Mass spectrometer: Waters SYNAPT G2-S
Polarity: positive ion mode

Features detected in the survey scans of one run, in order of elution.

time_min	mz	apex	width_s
15.45	759.585	1.1e3	36
15.51	759.570	1.4e3	124
15.51	432.086	1.1e3	119
15.51	401.237	9.2e2	78
15.51	475.002	9.2e2	95
15.51	222.133	7.1e2	37
15.51	705.541	5.8e2	20
15.59	811.604	1.6e3	51
15.59	774.602	1.1e3	20
15.59	747.586	1.1e3	24
15.59	192.980	1.0e3	61
15.59	100.076	7.3e2	20
15.65	787.616	5.5e3	29
15.65	775.616	4.7e3	20
15.65	627.199	4.7e3	29
15.65	788.617	3.0e3	37
15.65	761.598	2.6e3	29
15.65	799.619	2.2e3	20
15.65	825.634	1.6e3	16
15.65	773.600	1.4e3	25
15.65	465.344	6.8e2	29
15.65	270.975	4.5e2	25
15.73	827.648	6.7e3	24
15.73	813.635	6.5e3	16
15.73	326.965	4.8e3	80
15.73	839.649	4.6e3	41
15.73	400.983	2.3e3	78
15.73	794.707	1.7e3	25
15.73	521.455	1.2e3	41
15.73	766.685	1.1e3	20
15.73	846.659	9.0e2	25
15.73	209.031	8.1e2	58
15.79	266.999	6.4e3	75
15.79	503.106	5.7e3	198
15.79	221.084	4.8e3	207
15.79	820.741	3.8e3	34
15.79	268.978	3.2e3	49
15.79	417.034	2.9e3	87
15.79	768.707	2.9e3	20
15.79	209.011	2.7e3	58
15.79	489.054	2.2e3	80
15.79	806.721	1.9e3	24
15.79	237.079	1.8e3	71
15.79	780.705	1.8e3	29
15.79	839.636	1.8e3	50
15.79	509.456	1.8e3	25
15.79	191.001	1.4e3	66
15.79	445.083	1.0e3	235
15.79	787.671	9.3e2	34
15.79	825.689	9.3e2	34
15.79	495.439	9.3e2	53
15.79	223.027	9.0e2	54
15.79	818.723	8.9e2	24
15.79	357.012	8.9e2	75
15.79	120.983	8.7e2	58
15.79	282.993	7.0e2	119
15.79	231.250	5.3e2	41
15.85	808.735	5.3e3	25
15.85	820.734	4.5e3	20
15.85	794.721	3.9e3	29
15.85	834.752	3.9e3	24
15.85	846.750	3.5e3	25
15.85	223.064	2.7e3	90
15.85	813.688	1.8e3	25
15.85	599.503	1.5e3	29
15.85	265.019	1.4e3	58
15.85	297.045	1.4e3	161
15.85	535.471	1.3e3	32
15.85	602.521	1.2e3	32
15.85	308.025	1.1e3	63
15.85	577.124	9.9e2	95
15.85	792.706	8.4e2	29
15.85	640.585	8.4e2	198
15.85	179.035	7.7e2	58
15.85	446.120	6.9e2	58
15.85	149.045	5.2e2	54
15.85	773.642	5.1e2	29
15.94	207.032	6.7e3	87
15.94	796.735	6.7e3	29
15.94	416.036	4.1e3	51
15.94	523.471	3.9e3	29
15.94	782.723	3.7e3	25
15.94	537.486	3.7e3	32
15.94	549.487	3.2e3	29
15.94	575.502	2.9e3	24
15.94	371.064	2.0e3	139
15.94	563.503	1.8e3	24
15.94	801.685	1.5e3	44
15.94	761.572	8.9e2	42
15.94	844.736	8.5e2	41
15.94	269.978	8.3e2	49
15.94	842.724	8.0e2	20
15.94	313.274	6.7e2	66
15.94	840.711	5.9e2	24
15.99	836.766	5.3e3	25
15.99	577.517	5.0e3	32
15.99	565.515	2.2e3	37
15.99	324.986	2.0e3	83
15.99	601.516	1.8e3	37
15.99	835.750	1.7e3	37
15.99	267.999	1.5e3	80
15.99	291.994	1.5e3	44
15.99	371.101	1.5e3	83
15.99	369.351	1.4e3	37
15.99	491.051	1.2e3	82
15.99	248.059	1.0e3	49
15.99	815.712	9.9e2	25
15.99	224.128	9.5e2	317
15.99	591.533	8.2e2	29
15.99	506.104	8.1e2	108
15.99	224.062	6.2e2	32
15.99	372.101	6.1e2	49
15.99	510.459	4.0e2	20
16.08	551.501	6.4e3	37
16.08	838.781	4.3e3	34
16.08	603.532	3.1e3	32
16.08	613.176	3.0e3	32
16.08	827.708	1.3e3	32
16.08	815.700	1.2e3	32
16.08	150.113	1.1e3	128
16.08	768.694	8.8e2	53
16.08	841.725	8.3e2	36
16.08	806.567	5.3e2	46
16.14	579.533	2.0e3	42
16.14	829.726	1.4e3	29
16.14	752.238	1.2e3	53
16.14	445.119	1.2e3	63
16.14	605.547	1.1e3	37
16.14	186.186	8.4e2	161
16.14	268.996	8.3e2	53
16.14	600.469	7.0e2	37
16.14	709.606	5.8e2	37
16.14	290.014	5.1e2	49
16.22	668.618	1.6e3	41
16.22	787.596	1.2e3	66
16.22	180.103	1.0e3	110
16.22	745.541	9.1e2	71
16.22	843.731	7.1e2	42
16.22	441.321	6.8e2	66
16.22	325.209	5.6e2	20
16.22	413.266	5.0e2	83
16.28	839.794	1.8e3	29
16.28	796.746	1.3e3	41
16.28	556.441	9.6e2	165
16.28	823.764	9.0e2	20
16.28	839.621	8.3e2	34
16.28	577.129	8.3e2	44
16.28	284.048	7.5e2	49
16.28	539.158	7.4e2	25
16.28	627.533	6.5e2	63
16.28	814.625	6.0e2	20
16.28	175.133	5.4e2	36
16.28	328.208	5.4e2	29
16.33	786.602	1.4e3	66
16.33	788.611	1.2e3	49
16.33	237.159	9.4e2	86
16.33	836.779	9.2e2	29
16.33	827.637	9.1e2	37
16.33	765.667	7.1e2	102
16.33	457.270	5.3e2	70
16.33	547.471	4.0e2	44
16.42	818.681	1.3e3	17
16.42	523.599	8.3e2	102
16.42	147.066	5.1e2	37
16.48	696.648	1.2e3	161
16.48	837.604	8.5e2	44
16.48	181.134	7.3e2	268
16.48	563.072	5.7e2	46
16.48	359.066	5.3e2	25
16.48	807.561	5.1e2	32
16.56	409.281	1.3e3	137
16.56	311.204	1.0e3	173
16.56	224.165	7.3e2	98
16.56	251.047	6.6e2	66
16.56	793.706	5.1e2	32
16.56	746.544	4.9e2	49
16.62	551.630	4.6e3	86
16.62	522.596	2.0e3	132
16.62	763.227	1.6e3	42
16.62	307.201	1.3e3	230
16.62	833.675	1.1e3	32
16.62	256.263	9.0e2	107
16.62	745.551	8.9e2	173
16.62	238.180	7.8e2	197
16.62	832.696	6.7e2	20
16.62	225.159	5.5e2	49
16.62	299.161	5.1e2	29
16.62	235.182	5.1e2	46
16.62	570.595	4.7e2	25
16.70	837.236	2.9e3	119
16.70	815.643	1.9e3	25
16.70	614.174	1.8e3	32
16.70	519.137	1.4e3	202
16.70	242.284	1.2e3	91
16.70	764.537	1.1e3	137
16.70	551.326	5.9e2	37
16.70	806.575	5.8e2	37
16.70	737.641	5.6e2	24
16.70	149.061	4.9e2	37
16.70	210.170	4.8e2	42
16.70	800.615	4.1e2	16
16.76	758.567	1.8e3	82
16.76	786.590	1.2e3	82
16.76	773.576	9.5e2	70
16.76	830.656	7.7e2	49
16.76	644.494	7.5e2	110
16.76	789.644	7.2e2	37
16.76	731.122	5.7e2	34
16.76	133.100	5.5e2	34
16.76	663.632	5.0e2	34
16.76	774.609	4.9e2	32
16.81	206.118	1.2e3	259
16.81	564.362	8.6e2	29
16.81	195.112	7.1e2	61
16.81	284.295	6.4e2	66
16.81	282.279	6.3e2	46
16.81	833.573	5.5e2	44
16.81	706.134	4.7e2	20
16.90	787.612	1.6e3	37
16.90	226.144	8.5e2	158
16.90	835.580	8.2e2	32
16.90	268.975	7.8e2	44
16.90	537.493	7.7e2	53
16.90	505.095	7.4e2	98
16.90	158.154	7.3e2	271
16.90	584.472	7.2e2	188
16.90	357.211	6.0e2	66
16.90	604.532	5.6e2	41
16.90	223.082	5.5e2	58
16.90	483.367	5.2e2	20
16.90	445.264	4.2e2	25
16.96	841.656	1.5e3	58
16.96	177.112	1.3e3	242
16.96	794.723	1.1e3	49
16.96	830.670	9.9e2	107
16.96	283.173	8.6e2	99
16.96	290.174	6.5e2	86
16.96	705.126	6.3e2	73
16.96	693.168	5.3e2	41
16.96	777.566	5.0e2	49
16.96	763.553	4.8e2	37
16.96	343.992	3.7e2	32
17.04	505.103	1.5e3	71
17.04	170.137	1.1e3	164
17.04	832.685	1.1e3	83
17.04	816.634	9.7e2	32
17.04	813.614	9.4e2	41
17.04	211.181	5.0e2	41
17.04	153.091	4.1e2	63
17.10	133.086	1.8e3	272
17.10	523.470	1.1e3	128
17.10	539.162	9.8e2	276
17.10	465.344	6.5e2	74
17.10	731.530	6.3e2	62
17.10	793.704	5.3e2	41
17.10	441.316	5.2e2	32
17.10	614.483	5.0e2	49
17.10	328.204	4.7e2	53
17.10	563.074	4.4e2	46
17.18	803.645	1.3e3	66
17.18	764.212	1.1e3	140
17.18	829.648	8.8e2	61
17.18	459.281	8.5e2	173
17.18	432.278	8.4e2	110
17.18	369.427	8.1e2	46
17.18	327.196	8.1e2	44
17.18	495.265	7.9e2	256
17.18	269.267	6.3e2	70
17.18	837.772	6.2e2	37
17.18	764.524	5.8e2	37
17.18	224.062	5.2e2	29
17.18	828.653	5.2e2	74
17.18	109.102	4.0e2	58
17.24	600.467	8.3e2	140
17.24	280.191	7.6e2	141
17.24	261.196	7.3e2	246
17.24	284.051	6.2e2	90
17.24	365.276	6.1e2	78
17.24	313.275	5.8e2	46
17.24	254.139	5.0e2	37
17.24	681.491	3.9e2	36
17.24	198.186	3.8e2	32
17.24	223.182	3.5e2	37
17.30	209.011	1.4e3	86
17.30	750.520	1.3e3	119
17.30	283.176	1.3e3	74
17.30	846.702	1.2e3	58
17.30	668.616	1.1e3	190
17.30	309.188	9.2e2	102
17.30	228.102	8.4e2	222
17.30	281.186	7.9e2	120
17.30	349.329	7.4e2	139
17.30	575.497	6.9e2	46
17.30	579.534	6.4e2	127
17.30	839.640	6.1e2	58
17.30	221.138	6.1e2	62
17.30	318.278	5.9e2	41
17.30	694.626	5.5e2	41
17.38	763.216	3.1e3	139
17.38	323.196	1.5e3	247
17.38	309.218	9.4e2	115
17.38	824.758	9.1e2	41
17.38	512.418	8.6e2	58
17.38	761.591	8.2e2	71
17.38	241.273	7.7e2	70
17.38	418.033	7.3e2	42
17.38	835.589	7.2e2	112
17.38	149.096	4.6e2	54
17.38	772.618	3.8e2	51
17.44	125.071	1.6e3	65
17.44	268.299	1.1e3	62
17.44	796.740	1.1e3	90
17.44	710.192	9.0e2	41
17.44	234.185	8.9e2	197
17.44	816.639	7.4e2	41
17.44	282.279	6.0e2	25
17.44	401.238	5.9e2	66
17.44	402.408	4.9e2	91
17.44	836.752	4.8e2	49
17.44	703.495	4.8e2	46
17.44	689.488	4.4e2	53
17.52	693.179	1.1e3	73
17.52	297.217	1.1e3	136
17.52	842.674	5.8e2	29
17.52	821.740	5.7e2	44
17.52	437.312	5.6e2	73
17.52	149.045	3.6e2	46
17.58	327.201	1.9e3	247
17.58	459.474	1.5e3	115
17.58	690.197	8.7e2	131
17.58	760.591	7.2e2	61
17.58	820.726	6.8e2	37
17.58	277.188	6.2e2	24
17.58	382.254	6.1e2	115
17.58	506.105	5.6e2	29
17.58	546.399	4.9e2	78
17.58	272.257	4.5e2	20
17.58	806.713	4.3e2	58
17.58	411.371	4.0e2	24
17.66	308.185	4.0e3	251
17.66	209.167	2.9e3	32
17.66	696.641	7.9e2	29
17.66	321.132	7.4e2	53
17.66	789.618	7.4e2	37
17.66	746.553	6.6e2	49
17.66	797.740	6.1e2	78
17.66	211.181	6.1e2	110
17.66	147.066	5.0e2	95
17.66	288.290	4.9e2	32
17.66	311.270	4.0e2	20
17.72	371.227	1.7e3	242
17.72	399.250	1.4e3	185
17.72	710.203	1.2e3	185
17.72	751.523	7.4e2	98
17.72	570.455	5.2e2	61
17.72	149.060	5.1e2	115
17.72	253.192	4.9e2	54
17.72	235.181	4.3e2	58
17.78	838.231	1.0e3	110
17.78	844.679	9.7e2	54
17.78	540.444	8.0e2	66
17.78	831.667	7.3e2	74
17.78	325.328	6.3e2	29
17.78	614.483	6.2e2	49
17.78	154.123	5.4e2	78
17.78	151.097	5.4e2	251
17.78	803.660	5.4e2	37
17.78	431.392	5.1e2	90
17.78	236.202	4.7e2	94
17.78	590.423	4.2e2	46
17.78	795.722	3.9e2	17
17.86	723.510	1.5e3	320
17.86	608.385	1.2e3	124
17.86	487.505	1.2e3	100
17.86	239.148	9.0e2	29
17.86	195.112	5.8e2	36
17.86	563.500	4.6e2	25
17.86	451.361	4.4e2	49
17.86	540.164	3.8e2	49
17.92	689.198	1.9e3	173
17.92	124.087	1.4e3	218
17.92	476.305	1.2e3	119
17.92	305.185	6.8e2	86
17.92	270.315	6.4e2	230
17.92	175.133	6.4e2	197
17.92	318.279	6.1e2	201
17.92	644.489	5.4e2	46
17.92	239.178	5.4e2	34
17.92	835.604	5.1e2	50
17.92	697.655	4.7e2	32
18.00	277.191	1.0e3	213
18.00	251.046	8.5e2	91
18.00	788.617	7.3e2	41
18.00	290.175	6.0e2	107
18.00	696.436	5.3e2	58
18.00	810.739	4.8e2	32
18.00	413.265	3.9e2	71
18.00	765.529	3.4e2	24
18.06	538.162	2.7e3	296
18.06	125.072	1.8e3	83
